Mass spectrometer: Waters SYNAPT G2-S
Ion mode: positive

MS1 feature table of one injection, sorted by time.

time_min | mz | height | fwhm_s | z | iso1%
10.62 | 134.072 | 4.0e2 | 147 | - | -
10.62 | 228.233 | 3.3e2 | 31 | - | -
10.62 | 770.848 | 3.1e2 | 135 | - | -
10.62 | 557.092 | 2.7e2 | 20 | - | -
10.62 | 175.085 | 2.4e2 | 44 | - | -
10.62 | 829.714 | 2.3e2 | 31 | - | -
10.68 | 216.129 | 6.9e2 | 64 | - | -
10.68 | 759.219 | 4.8e2 | 33 | - | -
10.68 | 318.124 | 4.0e2 | 137 | - | -
10.68 | 396.871 | 3.9e2 | 28 | - | -
10.68 | 640.825 | 3.6e2 | 28 | - | -
10.68 | 221.074 | 3.0e2 | 68 | - | -
10.76 | 343.172 | 4.7e2 | 119 | - | -
10.76 | 761.574 | 4.4e2 | 48 | - | -
10.76 | 598.841 | 3.8e2 | 20 | - | -
10.76 | 270.977 | 3.8e2 | 160 | - | -
10.76 | 269.138 | 2.8e2 | 28 | - | -
10.76 | 206.191 | 2.8e2 | 56 | - | -
10.76 | 400.217 | 2.8e2 | 157 | - | -
10.82 | 218.108 | 9.6e2 | 140 | - | -
10.82 | 329.229 | 3.9e2 | 31 | - | -
10.82 | 611.184 | 3.8e2 | 109 | - | -
10.82 | 262.179 | 3.6e2 | 112 | - | -
10.82 | 204.124 | 3.1e2 | 73 | - | -
10.82 | 141.959 | 2.3e2 | 25 | - | -
10.90 | 187.094 | 6.4e2 | 155 | - | -
10.90 | 231.121 | 6.0e2 | 88 | - | -
10.90 | 137.071 | 5.2e2 | 43 | - | -
10.90 | 350.252 | 4.5e2 | 25 | - | -
10.90 | 771.606 | 4.1e2 | 23 | - | -
10.90 | 421.144 | 4.0e2 | 68 | - | -
10.90 | 241.177 | 3.9e2 | 176 | - | -
10.90 | 354.282 | 3.5e2 | 40 | - | -
10.90 | 388.393 | 3.0e2 | 63 | - | -
10.90 | 190.134 | 2.9e2 | 43 | - | -
10.90 | 162.112 | 2.7e2 | 64 | - | -
10.90 | 241.107 | 2.5e2 | 25 | - | -
10.95 | 691.484 | 5.3e2 | 36 | - | -
10.95 | 150.977 | 4.8e2 | 168 | - | -
10.95 | 313.161 | 3.5e2 | 115 | - | -
